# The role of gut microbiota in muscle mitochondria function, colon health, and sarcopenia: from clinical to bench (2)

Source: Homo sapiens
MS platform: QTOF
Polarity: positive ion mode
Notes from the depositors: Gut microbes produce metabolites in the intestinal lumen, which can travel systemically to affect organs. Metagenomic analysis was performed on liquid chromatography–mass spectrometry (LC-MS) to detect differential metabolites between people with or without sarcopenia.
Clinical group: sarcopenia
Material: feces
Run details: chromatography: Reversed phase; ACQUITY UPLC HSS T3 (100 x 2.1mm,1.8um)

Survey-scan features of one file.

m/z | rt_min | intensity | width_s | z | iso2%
278.952 | 0.68 | 4.8e3 | 3 | 1 | 30
360.955 | 0.68 | 3.5e3 | 2 | 1 | 27
268.998 | 0.68 | 2.9e3 | 2 | - | -
524.960 | 0.68 | 1.8e3 | 2 | - | -
186.995 | 0.68 | 1.7e3 | 2 | - | -
426.983 | 0.68 | 1.4e3 | 1 | - | -
327.904 | 0.68 | 1.3e3 | 2 | - | -
139.915 | 0.68 | 1.3e3 | 2 | - | -
284.972 | 0.69 | 9.5e3 | 3 | 1 | -
202.969 | 0.69 | 2.5e3 | 3 | - | -
366.975 | 0.69 | 2.0e3 | 3 | - | -
540.933 | 0.69 | 1.9e3 | 3 | - | -
120.966 | 0.69 | 1.6e3 | 3 | - | -
442.957 | 0.69 | 1.5e3 | 2 | - | -
448.977 | 0.69 | 1.3e3 | 2 | - | -
458.931 | 0.69 | 1.2e3 | 3 | - | -
300.946 | 0.70 | 1.1e4 | 3 | 1 | 12
382.949 | 0.70 | 3.9e3 | 3 | - | -
562.928 | 0.70 | 3.6e3 | 2 | - | -
464.952 | 0.70 | 3.4e3 | 2 | - | -
546.954 | 0.70 | 2.0e3 | 2 | - | -
644.931 | 0.70 | 1.5e3 | 2 | - | -
136.940 | 0.71 | 2.1e4 | 3 | - | -
316.920 | 0.71 | 8.8e3 | 3 | 1 | 18
218.943 | 0.71 | 6.2e3 | 3 | - | -
480.925 | 0.71 | 4.5e3 | 2 | - | -
398.923 | 0.71 | 4.1e3 | 3 | - | -
376.929 | 0.71 | 3.8e3 | 3 | 1 | 32
578.902 | 0.71 | 3.5e3 | 2 | - | -
496.899 | 0.71 | 2.9e3 | 2 | - | -
234.917 | 0.71 | 2.7e3 | 3 | - | -
138.939 | 0.71 | 2.3e3 | 3 | - | -
332.894 | 0.71 | 2.0e3 | 2 | - | -
414.896 | 0.71 | 1.6e3 | 2 | - | -
660.905 | 0.71 | 1.6e3 | 2 | - | -
594.875 | 0.71 | 1.5e3 | 2 | - | -
223.025 | 0.73 | 1.7e3 | 1 | - | -
296.066 | 0.74 | 1.9e4 | 2 | - | -
196.877 | 0.74 | 1.0e3 | 2 | - | -
165.131 | 0.75 | 1.3e4 | 1 | - | -
112.896 | 0.75 | 1.7e3 | 4 | - | -
114.893 | 0.75 | 9.7e2 | 3 | - | -
188.176 | 0.76 | 7.1e3 | 2 | - | -
124.024 | 0.76 | 1.7e3 | 2 | - | -
198.052 | 0.76 | 5.8e3 | 2 | - | -
200.068 | 0.76 | 1.1e3 | 2 | - | -
145.170 | 0.77 | 3.3e3 | 2 | - | -
332.893 | 0.79 | 1.6e3 | 2 | - | -
376.928 | 0.79 | 1.4e3 | 3 | 1 | 34
414.897 | 0.79 | 1.0e3 | 2 | - | -
136.940 | 0.80 | 1.0e4 | 3 | - | -
316.920 | 0.80 | 4.0e3 | 2 | - | -
300.946 | 0.80 | 2.9e3 | 3 | - | -
218.943 | 0.80 | 2.7e3 | 3 | - | -
496.899 | 0.80 | 1.9e3 | 2 | - | -
234.917 | 0.80 | 1.8e3 | 2 | - | -
578.901 | 0.80 | 1.7e3 | 2 | - | -
398.923 | 0.80 | 1.5e3 | 2 | - | -
480.925 | 0.80 | 1.5e3 | 2 | - | -
278.952 | 0.80 | 1.4e3 | 4 | - | -
594.875 | 0.80 | 1.4e3 | 2 | - | -
562.927 | 0.80 | 9.8e2 | 2 | - | -
203.087 | 0.81 | 2.4e4 | 4 | 1 | 5
184.073 | 0.81 | 1.9e3 | 2 | - | -
138.939 | 0.81 | 1.3e3 | 3 | - | -
382.948 | 0.81 | 1.0e3 | 2 | - | -
104.108 | 0.81 | 7.5e4 | 2 | 1 | -
247.202 | 0.81 | 2.4e4 | 2 | 1 | -
198.089 | 0.81 | 3.1e3 | 2 | - | -
182.058 | 0.82 | 6.9e4 | 2 | 1 | 4
146.155 | 0.82 | 4.8e4 | 3 | 1 | -
325.153 | 0.82 | 2.3e4 | 2 | - | -
166.084 | 0.82 | 1.6e4 | 2 | - | -
309.179 | 0.82 | 9.8e3 | 2 | - | -
179.147 | 0.82 | 8.7e3 | 3 | 1 | -
187.113 | 0.82 | 5.1e3 | 2 | - | -
267.111 | 0.82 | 5.0e3 | 1 | - | -
289.248 | 0.82 | 2.1e3 | 2 | - | -
294.037 | 0.82 | 1.5e3 | 2 | - | -
132.138 | 0.82 | 1.5e3 | 3 | - | -
168.100 | 0.82 | 1.1e3 | 2 | - | -
144.102 | 0.83 | 3.0e4 | 2 | 1 | -
165.131 | 0.83 | 2.5e4 | 4 | 1 | -
275.208 | 0.83 | 1.3e4 | 2 | 1 | -
289.212 | 0.83 | 2.2e3 | 2 | - | -
168.113 | 0.83 | 2.2e3 | 3 | - | -
132.114 | 0.83 | 1.9e3 | 4 | - | -
141.066 | 0.83 | 1.9e3 | 2 | - | -
87.044 | 0.83 | 1.7e3 | 4 | - | -
123.055 | 0.83 | 1.1e3 | 2 | - | -
94.065 | 0.83 | 9.7e2 | 2 | - | -
146.118 | 0.84 | 3.5e4 | 3 | 1 | -
303.228 | 0.84 | 1.5e4 | 2 | 1 | -
372.249 | 0.84 | 1.1e4 | 2 | - | -
101.060 | 0.84 | 3.4e3 | 2 | - | -
118.086 | 0.84 | 2.8e3 | 2 | - | -
388.281 | 0.84 | 2.1e3 | 1 | - | -
55.055 | 0.84 | 1.0e3 | 2 | - | -
308.226 | 0.84 | 9.6e2 | 2 | - | -
229.156 | 0.85 | 3.9e5 | 2 | 1 | -
160.134 | 0.85 | 2.9e5 | 2 | 1 | -
230.187 | 0.85 | 5.6e4 | 2 | 1 | -
130.087 | 0.85 | 2.7e3 | 2 | - | -
457.301 | 0.85 | 1.9e3 | 2 | - | -
142.087 | 0.85 | 1.7e3 | 2 | - | -
84.081 | 0.85 | 1.7e3 | 7 | - | -
70.066 | 0.85 | 1.3e3 | 2 | - | -
241.155 | 0.86 | 1.3e4 | 2 | - | -
245.150 | 0.86 | 1.9e3 | 2 | - | -
182.058 | 0.87 | 1.2e4 | 2 | - | -
146.165 | 0.87 | 1.1e4 | 2 | - | -
267.111 | 0.87 | 9.8e3 | 3 | 1 | 7
203.087 | 0.87 | 2.9e3 | 2 | - | -
129.139 | 0.88 | 1.6e3 | 3 | - | -
239.026 | 0.89 | 9.8e4 | 4 | 1 | 17
161.012 | 0.89 | 2.6e4 | 4 | 1 | 13
90.007 | 0.89 | 1.3e4 | 6 | - | -
381.037 | 0.89 | 1.1e4 | 3 | 1 | 36
129.013 | 0.89 | 1.1e4 | 6 | - | -
82.495 | 0.89 | 5.8e3 | 6 | - | -
303.023 | 0.89 | 3.4e3 | 3 | 1 | 36
397.014 | 0.89 | 3.0e3 | 2 | 1 | 25
145.988 | 0.89 | 2.9e3 | 4 | 1 | 19
130.012 | 0.89 | 2.9e3 | 6 | - | -
243.016 | 0.89 | 2.7e3 | 4 | - | -
319.000 | 0.89 | 2.4e3 | 3 | - | -
129.514 | 0.89 | 2.3e3 | 6 | - | -
90.507 | 0.89 | 2.1e3 | 6 | - | -
82.997 | 0.89 | 1.8e3 | 5 | - | -
116.977 | 0.89 | 1.6e3 | 3 | - | -
385.028 | 0.89 | 1.5e3 | 2 | - | -
401.002 | 0.89 | 1.5e3 | 2 | - | -
74.983 | 0.89 | 1.4e3 | 6 | - | -
83.493 | 0.89 | 1.3e3 | 6 | - | -
210.158 | 0.89 | 1.3e3 | 2 | - | -
180.980 | 0.89 | 1.2e3 | 4 | - | -
255.004 | 0.90 | 4.8e4 | 10 | 1 | 6
176.989 | 0.90 | 3.0e4 | 10 | 1 | 3
121.502 | 0.90 | 4.6e3 | 6 | - | -
145.170 | 0.90 | 4.2e3 | 3 | - | -
91.005 | 0.90 | 2.7e3 | 6 | - | -
258.993 | 0.90 | 2.5e3 | 4 | - | -
122.500 | 0.90 | 1.5e3 | 6 | - | -
81.991 | 0.90 | 1.2e3 | 6 | - | -
74.479 | 0.90 | 1.1e3 | 6 | - | -
188.176 | 0.90 | 8.1e4 | 3 | 1 | -
171.149 | 0.90 | 4.5e3 | 4 | 1 | -
100.076 | 0.90 | 3.7e3 | 4 | - | -
202.191 | 0.91 | 6.7e3 | 3 | 1 | -
101.004 | 0.91 | 6.5e3 | 15 | - | -
246.218 | 0.91 | 1.3e3 | 4 | - | -
287.244 | 0.92 | 1.3e4 | 3 | 1 | -
246.181 | 0.93 | 4.0e3 | 3 | 1 | -
152.118 | 0.93 | 1.5e3 | 2 | - | -
242.000 | 0.93 | 1.4e3 | 6 | - | -
276.981 | 0.94 | 1.5e3 | 7 | - | -
132.138 | 0.95 | 1.3e3 | 3 | - | -
113.071 | 0.95 | 1.3e3 | 2 | - | -
72.081 | 0.95 | 9.2e4 | 3 | 1 | -
146.118 | 0.95 | 2.2e4 | 4 | 1 | -
90.483 | 0.95 | 3.4e3 | 14 | - | -
118.086 | 0.95 | 1.7e3 | 3 | - | -
144.102 | 0.95 | 1.5e3 | 3 | - | -
97.995 | 0.96 | 1.2e4 | 12 | - | -
58.988 | 0.96 | 3.2e3 | 14 | - | -
98.993 | 0.96 | 1.2e3 | 13 | - | -
131.118 | 0.96 | 1.1e3 | 2 | - | -
168.114 | 0.97 | 1.2e4 | 2 | 1 | -
292.959 | 0.97 | 1.6e3 | 10 | - | -
124.039 | 0.97 | 9.8e2 | 4 | - | -
137.002 | 0.98 | 4.3e3 | 12 | - | -
160.134 | 0.99 | 3.1e5 | 3 | 1 | -
141.066 | 0.99 | 4.2e3 | 3 | - | -
101.060 | 0.99 | 3.5e3 | 3 | - | -
154.097 | 0.99 | 3.3e3 | 3 | - | -
123.055 | 0.99 | 3.3e3 | 4 | - | -
95.061 | 0.99 | 1.6e3 | 3 | - | -
251.975 | 1.00 | 9.1e3 | 7 | 1 | 5
192.962 | 1.00 | 3.4e3 | 7 | 1 | -
81.045 | 1.00 | 9.9e2 | 3 | - | -
79.022 | 1.00 | 4.2e5 | 12 | 1 | 3
146.155 | 1.00 | 8.2e4 | 2 | 1 | -
63.999 | 1.00 | 2.8e3 | 13 | - | -
105.982 | 1.00 | 1.8e3 | 8 | - | -
329.988 | 1.00 | 1.3e3 | 8 | - | -
130.087 | 1.00 | 9.8e2 | 7 | - | -
179.147 | 1.01 | 1.7e4 | 2 | 1 | -
132.114 | 1.01 | 1.2e4 | 3 | 1 | -
144.988 | 1.01 | 1.7e3 | 8 | - | -
61.012 | 1.01 | 1.1e3 | 13 | - | -
209.964 | 1.01 | 1.1e3 | 24 | - | -
189.160 | 1.02 | 3.5e3 | 3 | - | -
86.097 | 1.03 | 1.0e4 | 3 | 1 | -
171.149 | 1.04 | 1.0e3 | 3 | - | -
145.134 | 1.05 | 1.3e3 | 3 | - | -
139.050 | 1.07 | 1.4e3 | 4 | - | -
491.245 | 1.07 | 1.3e3 | 6 | - | -
157.133 | 1.08 | 3.2e3 | 3 | - | -
230.187 | 1.10 | 1.7e5 | 3 | 1 | -
257.977 | 1.10 | 2.6e3 | 4 | - | -
242.000 | 1.11 | 3.3e3 | 2 | - | -
100.076 | 1.11 | 2.7e3 | 4 | - | -
219.134 | 1.11 | 1.8e3 | 3 | - | -
179.964 | 1.11 | 1.4e3 | 3 | - | -
104.053 | 1.11 | 1.3e3 | 2 | - | -
189.124 | 1.11 | 1.2e3 | 3 | - | -
137.046 | 1.12 | 3.5e4 | 2 | 1 | -
124.039 | 1.12 | 3.3e4 | 2 | - | -
245.150 | 1.12 | 1.1e4 | 2 | 1 | -
182.081 | 1.12 | 8.4e3 | 2 | 1 | -
150.056 | 1.12 | 5.0e3 | 2 | - | -
136.076 | 1.12 | 3.3e3 | 2 | - | -
215.139 | 1.12 | 3.2e3 | 2 | 1 | -
188.128 | 1.12 | 2.9e3 | 2 | - | -
136.062 | 1.12 | 2.1e3 | 3 | - | -
164.074 | 1.12 | 1.9e3 | 2 | - | -
168.065 | 1.12 | 1.7e3 | 2 | - | -
204.134 | 1.12 | 1.7e3 | 2 | - | -
226.108 | 1.12 | 1.6e3 | 2 | - | -
133.031 | 1.12 | 1.5e3 | 2 | - | -
175.001 | 1.12 | 1.2e3 | 2 | - | -
144.102 | 1.12 | 1.2e3 | 5 | - | -
233.150 | 1.12 | 1.1e3 | 5 | - | -
241.155 | 1.13 | 2.2e4 | 6 | 1 | -
165.054 | 1.13 | 3.2e3 | 3 | - | -
159.028 | 1.13 | 2.5e3 | 3 | - | -
123.044 | 1.13 | 1.2e3 | 3 | - | -
247.165 | 1.13 | 1.1e3 | 3 | - | -
162.058 | 1.14 | 8.5e3 | 3 | 1 | 4
203.175 | 1.14 | 1.3e3 | 5 | - | -
116.053 | 1.14 | 1.2e3 | 3 | - | -
258.181 | 1.14 | 1.1e3 | 4 | - | -
116.071 | 1.15 | 4.1e3 | 3 | - | -
232.118 | 1.15 | 1.6e3 | 3 | - | -
165.131 | 1.16 | 5.7e3 | 6 | 1 | -
251.974 | 1.16 | 5.4e3 | 5 | 1 | 5
153.035 | 1.17 | 2.7e4 | 3 | 1 | -
125.040 | 1.17 | 1.0e4 | 3 | 1 | -
97.045 | 1.17 | 4.4e3 | 3 | - | -
170.061 | 1.17 | 3.9e3 | 3 | - | -
159.149 | 1.18 | 1.7e3 | 3 | - | -
86.097 | 1.20 | 3.1e4 | 3 | 1 | -
132.102 | 1.20 | 2.8e4 | 3 | 1 | -
230.070 | 1.20 | 1.1e3 | 3 | - | -
251.136 | 1.22 | 3.2e3 | 3 | 1 | -
457.301 | 1.22 | 1.3e3 | 2 | - | -
229.156 | 1.23 | 9.9e5 | 5 | 1 | 1
142.087 | 1.23 | 4.6e3 | 5 | 1 | -
70.065 | 1.24 | 2.6e3 | 6 | - | -
235.992 | 1.24 | 1.6e3 | 4 | - | -
161.008 | 1.25 | 3.8e3 | 4 | - | -
174.124 | 1.26 | 1.8e4 | 4 | 1 | -
166.073 | 1.26 | 3.4e3 | 5 | - | -
189.043 | 1.29 | 5.6e3 | 3 | 1 | -
307.044 | 1.29 | 1.7e3 | 3 | - | -
185.997 | 1.29 | 1.6e3 | 3 | - | -
137.046 | 1.30 | 1.7e4 | 3 | 1 | -
291.070 | 1.30 | 2.4e3 | 3 | - | -
269.088 | 1.30 | 1.3e3 | 3 | - | -
264.109 | 1.30 | 1.1e3 | 6 | - | -
152.057 | 1.30 | 1.4e3 | 4 | - | -
241.155 | 1.31 | 6.9e4 | 4 | 1 | 1
203.139 | 1.32 | 1.3e3 | 5 | - | -
244.202 | 1.33 | 1.8e4 | 5 | 1 | -
160.097 | 1.36 | 1.8e3 | 4 | - | -
159.149 | 1.37 | 1.7e3 | 5 | - | -
165.131 | 1.38 | 4.7e3 | 16 | 1 | -
151.061 | 1.40 | 4.6e3 | 4 | 1 | -
146.117 | 1.40 | 2.4e3 | 17 | - | -
136.931 | 1.40 | 1.2e3 | 35 | - | -
123.055 | 1.40 | 6.1e3 | 4 | 1 | -
153.066 | 1.41 | 3.8e3 | 4 | - | -
224.128 | 1.41 | 1.3e3 | 5 | - | -
86.061 | 1.42 | 2.1e3 | 4 | - | -
217.155 | 1.42 | 2.0e3 | 7 | - | -
103.054 | 1.47 | 4.0e3 | 7 | 1 | -
121.065 | 1.48 | 9.7e4 | 6 | 1 | -
152.107 | 1.48 | 6.7e4 | 6 | 1 | -
434.188 | 1.48 | 1.3e4 | 6 | 1 | 7
77.039 | 1.48 | 3.6e3 | 8 | 1 | -
93.070 | 1.48 | 1.9e3 | 8 | - | -
174.149 | 1.49 | 3.2e3 | 5 | 1 | -
91.055 | 1.49 | 1.8e3 | 7 | - | -
182.129 | 1.49 | 1.1e3 | 6 | - | -
190.945 | 1.54 | 2.5e3 | 5 | - | -
124.024 | 1.55 | 3.5e3 | 106 | - | -
70.981 | 1.58 | 1.0e3 | 77 | - | -
141.040 | 1.59 | 1.0e3 | 66 | - | -
264.090 | 1.60 | 1.7e3 | 4 | - | -
171.966 | 1.64 | 9.6e2 | 53 | - | -
173.961 | 1.64 | 1.5e4 | 57 | - | -
273.180 | 1.64 | 1.2e3 | 4 | - | -
72.938 | 1.66 | 4.4e3 | 72 | - | -
214.987 | 1.66 | 4.0e3 | 66 | 1 | -
98.976 | 1.67 | 6.0e4 | 106 | - | -
172.977 | 1.67 | 2.4e3 | 65 | - | -
155.975 | 1.68 | 6.1e3 | 81 | - | -
114.948 | 1.69 | 1.0e4 | 64 | - | -
131.950 | 1.69 | 1.8e3 | 62 | - | -
82.998 | 1.69 | 1.3e3 | 90 | - | -
150.055 | 1.69 | 3.9e3 | 4 | - | -
268.104 | 1.70 | 7.1e4 | 3 | 1 | 1
70.958 | 1.70 | 9.8e2 | 63 | - | -
136.062 | 1.71 | 1.1e4 | 4 | 1 | -
203.139 | 1.72 | 1.6e3 | 6 | - | -
170.996 | 1.72 | 1.4e3 | 4 | - | -
219.134 | 1.73 | 1.3e3 | 5 | - | -
86.097 | 1.73 | 1.1e3 | 16 | - | -
232.003 | 1.74 | 4.9e3 | 5 | 1 | -
203.059 | 1.74 | 3.2e3 | 4 | - | -
112.076 | 1.74 | 1.0e3 | 7 | - | -
157.018 | 1.74 | 7.5e3 | 8 | - | -
101.060 | 1.74 | 2.2e3 | 4 | - | -
217.038 | 1.74 | 1.9e3 | 5 | - | -
170.002 | 1.74 | 1.1e3 | 4 | - | -
151.061 | 1.76 | 1.1e3 | 4 | - | -
173.129 | 1.78 | 3.1e3 | 3 | - | -
195.111 | 1.78 | 1.0e3 | 3 | - | -
250.094 | 1.78 | 1.0e3 | 3 | - | -
252.109 | 1.79 | 1.3e3 | 3 | - | -
131.118 | 1.79 | 1.0e3 | 4 | - | -
120.081 | 1.81 | 1.1e5 | 3 | 1 | -
166.087 | 1.81 | 9.5e4 | 3 | 1 | 1
103.054 | 1.81 | 9.1e3 | 4 | 1 | -
131.049 | 1.81 | 3.4e3 | 3 | 1 | -
264.054 | 1.81 | 2.8e3 | 4 | 1 | -
77.039 | 1.81 | 2.5e3 | 4 | - | -
107.049 | 1.81 | 2.3e3 | 4 | - | -
149.060 | 1.81 | 1.4e3 | 4 | - | -
79.055 | 1.81 | 1.2e3 | 4 | - | -
204.033 | 1.81 | 1.1e3 | 3 | - | -
91.055 | 1.81 | 1.1e3 | 4 | - | -
93.070 | 1.81 | 1.1e3 | 4 | - | -
158.081 | 1.82 | 1.7e3 | 21 | - | -
260.160 | 1.83 | 9.8e2 | 5 | - | -
191.118 | 1.85 | 1.3e4 | 4 | 1 | -
160.076 | 1.85 | 1.2e4 | 4 | 1 | -
148.076 | 1.85 | 3.5e3 | 4 | 1 | -
205.097 | 1.86 | 1.5e4 | 4 | 1 | -
162.055 | 1.86 | 8.8e3 | 5 | 1 | -
167.056 | 1.86 | 7.3e3 | 3 | 1 | -
158.997 | 1.86 | 4.2e3 | 93 | - | -
189.124 | 1.86 | 1.9e3 | 4 | - | -
127.050 | 1.87 | 9.8e2 | 3 | - | -
233.149 | 1.88 | 2.3e3 | 4 | - | -
132.102 | 1.88 | 1.1e3 | 7 | - | -
203.139 | 1.89 | 2.5e3 | 5 | - | -
154.050 | 1.89 | 4.9e3 | 4 | 1 | -
231.084 | 1.89 | 1.2e3 | 4 | - | -
70.065 | 1.89 | 1.1e3 | 24 | - | -
205.133 | 1.94 | 3.9e3 | 4 | 1 | -
219.113 | 1.94 | 3.7e3 | 5 | - | -
198.044 | 1.95 | 2.3e3 | 4 | - | -
100.076 | 1.96 | 1.4e5 | 4 | 1 | -
122.057 | 1.96 | 3.7e3 | 4 | - | -
231.170 | 2.01 | 3.1e3 | 4 | 1 | -
217.105 | 2.03 | 8.8e3 | 3 | 1 | -
195.123 | 2.03 | 4.5e3 | 3 | - | -
182.079 | 2.03 | 1.6e3 | 4 | - | -
160.096 | 2.03 | 1.6e3 | 3 | - | -
261.144 | 2.03 | 1.1e3 | 4 | - | -
146.117 | 2.05 | 3.6e3 | 3 | - | -
242.100 | 2.05 | 2.2e3 | 3 | - | -
220.118 | 2.06 | 6.6e3 | 3 | 1 | -
101.950 | 2.07 | 3.3e3 | 164 | - | -
144.102 | 2.08 | 1.5e3 | 3 | - | -
140.002 | 2.13 | 7.7e3 | 134 | - | -
271.081 | 2.13 | 3.0e3 | 3 | - | -
293.063 | 2.13 | 1.4e3 | 3 | - | -
213.098 | 2.17 | 1.2e3 | 3 | - | -
231.170 | 2.18 | 1.2e4 | 3 | 1 | -
86.097 | 2.18 | 1.2e3 | 4 | - | -
99.979 | 2.18 | 1.1e3 | 124 | - | -
194.038 | 2.22 | 1.6e3 | 5 | - | -
142.976 | 2.22 | 1.5e3 | 159 | - | -
237.123 | 2.23 | 1.4e3 | 3 | - | -
188.067 | 2.24 | 1.1e4 | 3 | 1 | -
170.056 | 2.24 | 2.5e3 | 3 | - | -
187.064 | 2.24 | 1.3e3 | 107 | - | -
245.088 | 2.25 | 4.8e3 | 3 | 1 | -
267.070 | 2.25 | 2.4e3 | 3 | - | -
185.129 | 2.26 | 3.4e3 | 3 | - | -
114.502 | 2.26 | 1.4e3 | 4 | - | -
126.091 | 2.26 | 1.3e3 | 3 | - | -
474.122 | 2.26 | 1.3e3 | 2 | - | -
207.110 | 2.26 | 1.2e3 | 3 | - | -
162.055 | 2.27 | 3.9e4 | 3 | 1 | -
230.043 | 2.27 | 1.7e4 | 3 | 1 | -
246.008 | 2.27 | 2.7e3 | 4 | - | -
206.045 | 2.27 | 1.5e3 | 4 | - | -
320.993 | 2.27 | 1.2e3 | 4 | 1 | -
208.060 | 2.28 | 3.0e4 | 3 | 1 | -
190.050 | 2.28 | 4.1e3 | 3 | 1 | -
144.045 | 2.28 | 1.8e3 | 3 | - | -
275.110 | 2.31 | 2.2e3 | 3 | - | -
259.108 | 2.31 | 1.0e3 | 14 | - | -
192.069 | 2.32 | 9.9e2 | 3 | - | -
197.067 | 2.33 | 1.6e3 | 3 | - | -
267.171 | 2.34 | 1.1e5 | 3 | 1 | 1
250.144 | 2.34 | 3.0e3 | 3 | 1 | -
